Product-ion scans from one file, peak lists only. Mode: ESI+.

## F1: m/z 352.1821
114.0555 49
114.0925 15
133.0869 999
136.0771 447
137.0818 18
156.0819 18
166.0520 353
166.0882 394
167.0552 31

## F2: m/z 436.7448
70.0658 437
84.0814 123
84.9604 719
86.0971 999
89.0606 135
120.0822 73
131.0822 139
133.0869 85
137.0242 147
194.0464 67

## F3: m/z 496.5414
70.0658 999
84.0814 282
86.0609 127
129.1034 94
131.0822 316
133.0869 194
136.0771 87
137.0242 335
166.0520 69
166.0882 76

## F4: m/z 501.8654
70.0658 608
84.0814 172
84.9604 999
86.0609 77
89.0606 188
110.0719 18
133.0869 118
136.0771 53
166.0882 47
263.1394 12

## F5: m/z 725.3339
57.0708 170
70.0658 999
84.0814 282
110.0719 30
116.0715 59
133.0869 194
136.0771 87
166.0882 76

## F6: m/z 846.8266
90.9770 999
106.9513 103
158.9652 333
174.9391 24
226.9533 680
227.9570 12
242.9272 91
294.9419 12
362.9290 52
430.9182 36

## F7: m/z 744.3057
70.0658 437
86.0971 999
89.0606 135
120.0822 73
129.1034 41
131.0822 139
133.0869 85
137.0242 147
194.0464 67
243.0900 38

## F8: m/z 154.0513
70.0658 454
84.0816 137
84.9605 831
86.0610 70
86.0971 999
89.0605 143
120.0820 76
131.0820 99
133.0867 86
137.0244 123

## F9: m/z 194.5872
70.0658 545
72.0815 276
84.0816 165
84.9605 999
86.0610 84
89.0605 172
120.0820 91
129.1034 59
133.0867 104
136.0767 49

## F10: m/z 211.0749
70.0658 999
84.0816 303
86.0610 154
102.1286 88
110.0716 37
116.0718 56
129.1034 108
133.0867 190
136.0767 90
166.0888 83

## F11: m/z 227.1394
57.0708 627
84.0816 999
86.0610 509
114.0560 32
114.0931 22
130.0662 54
133.0867 626
134.0802 20
136.0767 299
166.0888 275

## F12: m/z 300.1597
84.0816 999
116.0718 184
120.0820 550
129.1034 356
131.0820 810
133.0867 626
136.0767 299
137.0244 897
166.0888 275
194.0467 370

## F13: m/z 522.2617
86.0610 95
86.0971 999
120.0820 76
129.1034 49
131.0820 111
136.0767 41
137.0244 123
166.0888 38
194.0467 51
243.0890 30

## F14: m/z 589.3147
70.0658 545
72.0815 276
84.0816 165
84.9605 999
89.0605 172
102.1286 48
120.0820 91
129.1034 59
133.0867 104
136.0767 49

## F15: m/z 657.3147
70.0658 545
84.0816 165
84.9605 999
86.0610 84
89.0605 172
120.0820 91
129.1034 59
133.0867 104
136.0767 49
166.0888 46

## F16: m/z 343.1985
57.0709 137
84.9604 999
97.9701 16
102.1286 61
133.0866 110
159.0928 39

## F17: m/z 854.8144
90.9770 999
106.9513 103
122.9257 13
158.9652 333
174.9391 24
226.9533 680
242.9272 91
294.9419 12
362.9290 52
430.9182 36

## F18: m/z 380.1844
57.0709 137
70.0656 551
72.0814 320
84.0815 177
84.9604 999
97.9701 16
102.1286 61
110.0723 18
116.0716 30
130.0643 10

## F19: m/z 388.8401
57.0709 117
70.0656 469
72.0814 273
84.0815 150
86.0608 68
86.0971 999
102.1286 52
116.0716 26
133.0866 94
136.0766 36

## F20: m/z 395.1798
57.0709 117
70.0656 469
84.0815 150
86.0608 90
86.0971 999
116.0716 26
131.0820 63
136.0766 36
137.0242 82
166.0889 24

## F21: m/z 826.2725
57.0709 117
70.0656 469
72.0814 273
84.0815 150
84.9604 850
86.0971 999
89.0605 142
133.0866 94
764.8528 89
779.3142 100

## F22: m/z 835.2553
57.0709 117
70.0656 469
72.0814 273
84.0815 150
84.9604 850
86.0971 999
89.0605 142
133.0866 94
137.0242 82
764.8528 89

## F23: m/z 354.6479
56.9664 11
57.0709 999
97.9697 110
102.1282 338
130.0652 99
134.0945 35
159.0932 245
165.0820 14
188.0721 37
284.2662 15

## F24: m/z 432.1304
57.0709 160
84.9604 999
86.0607 49
97.9697 18
130.0652 16

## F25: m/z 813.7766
57.0709 132
70.0657 419
72.0815 274
84.0814 134
84.9604 822
86.0972 999
89.0605 140
120.0821 60
129.1032 45
133.0867 80

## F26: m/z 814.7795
57.0709 132
70.0657 419
72.0815 274
84.0814 134
84.9604 822
86.0972 999
89.0605 140
102.1282 45
129.1032 45
133.0867 80

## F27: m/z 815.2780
57.0709 160
84.0449 20
84.9604 999
86.0607 49
97.9697 13
102.1282 54
130.0652 16
159.0932 39

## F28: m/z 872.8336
90.9770 999
106.9513 103
158.9652 333
174.9391 24
226.9533 680
227.9570 12
242.9272 91
294.9419 12
362.9290 52
430.9182 36

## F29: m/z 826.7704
57.0709 132
70.0657 419
72.0815 274
84.0814 134
84.9604 822
86.0972 999
89.0605 140
120.0821 60
129.1032 45
133.0867 80

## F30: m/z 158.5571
57.0708 119
70.0658 405
72.0815 254
84.0816 129
84.9604 756
86.0971 999
89.0604 137
102.1284 41
129.1030 35
133.0868 65

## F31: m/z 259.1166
57.0708 293
70.0658 999
72.0815 627
87.1001 80
97.9693 18
102.1284 101
116.0713 56
130.0662 31
159.0928 81
188.0725 44

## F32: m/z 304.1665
57.0705 999
97.9697 20
130.0659 88
159.0929 337
160.0955 14
167.0910 13
188.0724 171
277.2148 13

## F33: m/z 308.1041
57.0708 119
70.0658 405
72.0815 254
84.0816 129
84.9604 756
86.0971 999
89.0604 137
102.1284 41
120.0822 58
133.0868 65

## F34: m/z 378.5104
57.0705 109
70.0657 417
72.0815 242
84.0450 45
84.0816 134
84.9604 785
86.0972 999
89.0604 137
102.1287 44
159.0929 37

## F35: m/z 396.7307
57.0708 119
70.0658 405
72.0815 254
84.0816 129
84.9604 756
86.0971 999
89.0604 137
102.1284 41
120.0822 58
133.0868 65

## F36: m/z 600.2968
57.0705 109
70.0657 417
72.0815 242
84.9604 785
86.0972 999
87.1001 30
102.1287 44
116.0715 24
159.0929 37
188.0724 19

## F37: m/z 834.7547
57.0708 119
70.0658 405
72.0815 254
84.0816 129
84.9604 756
86.0971 999
89.0604 137
102.1284 41
120.0822 58
133.0868 65

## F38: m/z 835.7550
57.0708 119
70.0658 405
72.0815 254
84.0816 129
84.9604 756
86.0971 999
89.0604 137
120.0822 58
129.1030 47
133.0868 65

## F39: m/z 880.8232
90.9770 999
106.9513 103
122.9257 13
158.9652 333
174.9391 24
226.9533 680
242.9272 91
294.9419 12
362.9290 52
430.9182 36

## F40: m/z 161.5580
57.0704 98
70.0656 461
72.0815 251
84.0450 51
84.0815 128
84.9604 839
86.0972 999
89.0604 137
102.1284 42
133.0870 71

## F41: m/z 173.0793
57.0704 999
86.0602 38
97.9698 84
130.0663 61
133.0870 728
136.0761 213
166.0882 63

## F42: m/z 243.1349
70.0656 461
72.0815 251
84.0450 51
84.0815 128
84.9604 839
86.0972 999
87.1002 32
89.0604 137
116.0714 25
159.0928 42

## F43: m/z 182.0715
57.0706 94
70.0657 460
72.0815 237
84.0450 49
84.0814 125
84.9604 901
86.0971 999
87.1004 29
102.1281 40
159.0931 45

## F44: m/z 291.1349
70.0657 498
84.0449 53
84.9603 999
89.0605 176
116.0717 27
129.1035 48
132.1000 11
159.0934 48
229.1550 18
283.2645 38

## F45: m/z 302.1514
70.0657 999
89.0605 354
116.0717 55
159.0934 96
188.0724 25

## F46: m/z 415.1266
57.0707 100
70.0657 457
72.0813 227
84.0449 48
84.9603 916
86.0970 999
89.0605 162
102.1282 39
129.1035 44
159.0934 44

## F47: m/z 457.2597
57.0707 100
70.0657 457
72.0813 227
84.0449 48
84.0814 108
86.0970 999
87.1002 27
129.1035 44
229.1550 16
283.2645 34

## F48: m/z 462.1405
57.0707 219
70.0657 999
89.0605 354
97.9703 16
116.0717 55
129.1035 95
159.0934 96
166.0892 17
229.1550 36
283.2645 75

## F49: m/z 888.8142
90.9770 999
106.9513 103
122.9257 13
158.9652 333
174.9391 24
226.9533 680
242.9272 91
294.9419 12
362.9290 52
430.9182 36

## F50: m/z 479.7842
57.0706 94
70.0657 460
72.0815 237
84.0450 49
84.0814 125
84.9604 901
86.0971 999
87.1004 29
102.1281 40
159.0931 45

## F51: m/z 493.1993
70.0657 999
97.9703 16
116.0717 55
159.0934 96
166.0892 17

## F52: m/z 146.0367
57.0709 97
70.0657 457
84.0447 41
84.9603 937
86.0970 999
87.1003 29
89.0605 177
102.1283 46
120.0819 104
129.1032 53

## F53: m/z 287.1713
159.0933 999
188.0724 176
277.2180 95

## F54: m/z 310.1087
57.0709 103
72.0814 271
84.9603 999
89.0605 188
102.1283 49
120.0819 110
129.1032 56
133.0867 81
229.1560 23
283.2636 39

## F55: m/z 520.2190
70.0657 457
72.0814 254
86.0970 999
87.1003 29
116.0717 26
129.1032 53
132.1001 14
137.0273 12
229.1560 22

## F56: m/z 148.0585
57.0709 98
70.0656 437
72.0813 255
84.0811 96
84.9604 976
86.0971 999
89.0604 183
120.0818 134
129.1033 59
133.0869 91

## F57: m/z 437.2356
89.0604 999
121.0809 44
283.2631 250

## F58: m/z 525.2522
57.0709 98
70.0656 437
72.0813 255
84.9604 976
86.0971 999
89.0604 183
102.1283 52
120.0818 134
129.1033 59
133.0869 91

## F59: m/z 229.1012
57.0707 82
70.0657 389
72.0815 262
84.0815 123
84.9605 957
86.0971 999
89.0606 181
120.0819 113
129.1036 53
133.0868 100

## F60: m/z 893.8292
90.9770 999
106.9513 103
122.9257 13
158.9652 333
174.9391 24
226.9533 680
242.9272 91
294.9419 12
362.9290 52
430.9182 36

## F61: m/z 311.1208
72.0815 262
84.9605 957
86.0971 999
87.1001 26
89.0606 181
102.1279 44
120.0819 113
129.1036 53
133.0868 100
283.2642 37

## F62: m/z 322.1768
57.0709 98
70.0657 429
72.0814 271
84.0813 98
84.9605 999
89.0605 196
129.1033 56
133.0869 96
283.2634 42

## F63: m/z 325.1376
57.0707 89
70.0657 406
72.0815 274
84.9605 999
89.0606 189
120.0819 119
129.1036 55
133.0868 104
159.0930 36
283.2642 39

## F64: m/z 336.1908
72.0815 274
84.9605 999
89.0606 189
120.0819 119
129.1036 55
133.0868 104
143.1189 14
283.2642 39

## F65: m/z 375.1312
57.0707 89
70.0657 406
72.0815 274
84.0815 129
84.9605 999
89.0606 189
129.1036 55
133.0868 104
159.0930 36
283.2642 39

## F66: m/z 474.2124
70.0657 999
72.0814 631
116.0721 58
121.0800 16
129.1033 131
159.0933 83
283.2634 97

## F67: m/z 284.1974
72.0815 293
84.0816 157
84.9604 999
102.1280 42
133.0868 102
136.0765 23
143.1187 14

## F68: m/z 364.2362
57.0708 80
70.0656 384
72.0815 293
84.9604 999
89.0606 181
116.0716 15
129.1032 48
133.0868 102
159.0931 28
283.2652 33

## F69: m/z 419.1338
57.0708 79
70.0656 377
72.0815 288
84.0816 154
84.9604 979
86.0971 999
89.0606 177
120.0817 110
129.1032 47
133.0868 100

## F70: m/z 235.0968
57.0709 82
70.0657 356
72.0814 270
84.0815 149
84.9604 951
86.0971 999
89.0604 162
102.1284 43
120.0819 111
133.0867 88

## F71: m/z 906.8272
90.9770 999
106.9513 103
158.9652 333
174.9391 24
226.9533 680
227.9570 12
242.9272 91
294.9419 12
362.9290 52
430.9182 36

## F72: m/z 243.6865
57.0708 70
70.0657 303
72.0814 251
84.0815 123
84.9604 927
86.0970 999
89.0606 153
102.1283 48
120.0819 108
133.0869 76

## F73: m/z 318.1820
72.0814 283
84.0815 157
84.9604 999
102.1284 46
136.0768 26
143.1185 12

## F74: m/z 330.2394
72.0814 283
84.0815 157
84.9604 999
133.0867 93
136.0768 26
143.1185 12

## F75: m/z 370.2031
72.0814 270
84.0815 132
84.9604 999
102.1283 52
136.0772 23

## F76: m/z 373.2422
84.0451 999
136.0768 157

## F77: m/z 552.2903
72.0814 999
121.0786 16
129.1030 161
133.0867 328

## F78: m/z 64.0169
57.0708 999

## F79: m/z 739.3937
57.0709 82
70.0657 356
72.0814 270
84.0815 149
84.9604 951
86.0971 999
89.0604 162
102.1284 43
120.0819 111
133.0867 88

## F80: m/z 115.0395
57.0708 45
70.0656 225
72.0814 190
84.0450 71
84.0815 87
84.9604 698
86.0971 999
87.1001 29
89.0606 119
102.1282 39

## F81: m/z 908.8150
90.9770 999
106.9513 103
122.9257 13
158.9652 333
174.9391 24
219.0845 11
226.9533 680
227.9570 12
242.9272 91
294.9419 12

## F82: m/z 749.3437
70.0656 225
72.0814 190
84.0450 71
84.9604 698
86.0971 999
87.1001 29
89.0606 119
102.1282 39
120.0818 104
133.0870 58

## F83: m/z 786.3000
70.0656 322
72.0814 271
84.9604 999
89.0606 170
102.1282 56
129.1031 38
133.0870 84
136.0768 23
143.1191 12
229.1552 13

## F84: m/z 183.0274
70.0656 191
72.0814 149
84.0449 97
84.9604 596
86.0971 999
87.1002 31
89.0605 99
102.1283 30
120.0818 101
133.0870 53

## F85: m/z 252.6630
70.0656 320
72.0814 250
84.0815 94
84.9604 999
89.0605 167
102.1283 50
129.1033 37
133.0870 89
136.0765 22
229.1557 20

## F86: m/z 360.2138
70.0656 191
72.0814 149
84.0449 97
84.0815 56
84.9604 596
86.0971 999
87.1002 31
102.1283 30
129.1033 22
132.1028 20

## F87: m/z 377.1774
70.0656 191
72.0814 149
84.0449 97
84.0815 56
84.9604 596
86.0971 999
87.1002 31
89.0605 99
120.0818 101
133.0870 53

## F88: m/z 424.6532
70.0656 191
72.0814 149
84.0449 97
84.9604 596
86.0971 999
87.1002 31
102.1283 30
129.1033 22
136.0765 13
229.1557 12

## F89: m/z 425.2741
84.0449 97
86.0971 999
87.1002 31
102.1283 30
120.0818 101
132.1028 20
136.0765 13

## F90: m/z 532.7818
70.0656 320
72.0814 250
84.0815 94
84.9604 999
102.1283 50
116.0717 11
129.1033 37
136.0765 22
159.0935 12
229.1557 20

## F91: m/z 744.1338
70.0656 191
72.0814 149
84.0449 97
84.9604 596
86.0971 999
87.1002 31
89.0605 99
102.1283 30
120.0818 101
133.0870 53

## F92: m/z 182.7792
57.0708 470
89.0604 999
97.9699 938
102.1282 276
133.0869 259

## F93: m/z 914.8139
90.9770 999
106.9513 103
158.9652 333
174.9391 24
226.9533 680
227.9570 12
242.9272 91
294.9419 12
362.9290 52
430.9182 36

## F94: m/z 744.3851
70.0656 191
72.0814 149
84.0449 97
84.0815 56
84.9604 596
86.0971 999
89.0605 99
102.1283 30
129.1033 22
132.1028 20

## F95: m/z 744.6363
70.0656 191
72.0814 149
84.0449 97
84.9604 596
86.0971 999
87.1002 31
89.0605 99
102.1283 30
120.0818 101
133.0870 53

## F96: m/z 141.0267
70.0657 184
72.0814 131
84.0449 97
84.0816 44
84.9604 545
86.0970 999
89.0607 94
102.1282 28
129.1032 21
133.0868 48

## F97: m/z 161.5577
57.0708 35
70.0657 184
72.0814 131
84.0449 97
84.9604 545
86.0970 999
87.1002 31
89.0607 94
120.0817 108
133.0868 48

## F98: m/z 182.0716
57.0708 43
70.0657 182
72.0814 127
84.0450 81
84.9604 572
86.0971 999
87.1001 28
89.0605 96
120.0817 115
133.0869 47

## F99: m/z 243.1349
57.0708 35
69.0705 27
70.0657 184
72.0814 131
84.0449 97
86.0970 999
87.1002 31
102.1282 28
120.0817 108
133.0868 48

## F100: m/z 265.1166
57.0708 35
69.0705 27
70.0657 184
72.0814 131
84.0449 97
86.0970 999
87.1002 31
102.1282 28
120.0817 108
133.0868 48

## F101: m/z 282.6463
70.0657 184
72.0814 131
84.0449 97
84.9604 545
86.0970 999
87.1002 31
89.0607 94
102.1282 28
120.0817 108
133.0868 48

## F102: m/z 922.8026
90.9770 999
106.9513 103
122.9257 13
158.9652 333
174.9391 24
226.9533 680
242.9272 91
294.9419 12
362.9290 52
430.9182 36

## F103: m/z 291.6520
57.0708 35
70.0657 184
72.0814 131
84.0449 97
84.9604 545
86.0970 999
87.1002 31
89.0607 94
120.0817 108
133.0868 48

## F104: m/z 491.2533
69.0705 27
84.0449 97
86.0970 999
87.1002 31
102.1282 28
120.0817 108
132.1028 21
229.1553 11

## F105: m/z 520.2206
57.0708 43
69.0706 26
70.0657 182
72.0814 127
84.0450 81
84.9604 572
86.0971 999
87.1001 28
89.0605 96
120.0817 115

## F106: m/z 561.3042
69.0705 27
70.0657 184
84.0449 97
84.9604 545
86.0970 999
87.1002 31
89.0607 94
102.1282 28
120.0817 108
133.0868 48

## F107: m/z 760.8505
84.0450 142
84.9604 999
97.9693 14
173.1301 11

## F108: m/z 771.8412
84.9604 999
173.1301 11

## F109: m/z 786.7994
69.0706 26
70.0657 182
84.0450 81
84.9604 572
86.0971 999
87.1001 28
89.0605 96
102.1282 25
120.0817 115
133.0869 47

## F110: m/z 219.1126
57.0708 52
70.0657 185
72.0815 125
84.0450 81
84.0815 42
84.9605 592
86.0971 999
89.0604 105
120.0816 107
133.0870 54

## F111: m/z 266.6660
57.0708 52
70.0657 185
72.0815 125
84.9605 592
86.0971 999
87.1002 33
89.0604 105
102.1285 29
120.0816 107
133.0870 54

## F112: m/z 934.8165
90.9770 999
106.9513 103
122.9257 13
158.9652 333
174.9391 24
226.9533 680
242.9272 91
294.9419 12
362.9290 52
430.9182 36

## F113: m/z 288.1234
57.0708 52
70.0657 185
72.0815 125
84.0450 81
84.0815 42
86.0971 999
87.1002 33
89.0604 105
102.1285 29
133.0870 54

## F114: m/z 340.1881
57.0708 52
70.0657 185
72.0815 125
84.0450 81
84.0815 42
84.9605 592
86.0971 999
89.0604 105
120.0816 107
133.0870 54

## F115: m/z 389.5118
57.0708 52
70.0657 185
72.0815 125
84.0450 81
84.9605 592
86.0971 999
87.1002 33
89.0604 105
120.0816 107
133.0870 54

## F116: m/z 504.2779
57.0708 52
70.0657 185
72.0815 125
84.0450 81
84.9605 592
86.0971 999
87.1002 33
89.0604 105
120.0816 107
133.0870 54

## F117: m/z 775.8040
69.0707 24
84.0450 81
84.9605 592
86.0971 999
87.1002 33
89.0604 105
102.1285 29
120.0816 107
132.1030 18
133.0870 54

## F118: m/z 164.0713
57.0708 55
70.0659 195
72.0814 127
84.0813 33
86.0971 999
87.1003 33
89.0605 113
102.1284 33
132.1030 19
133.0868 61
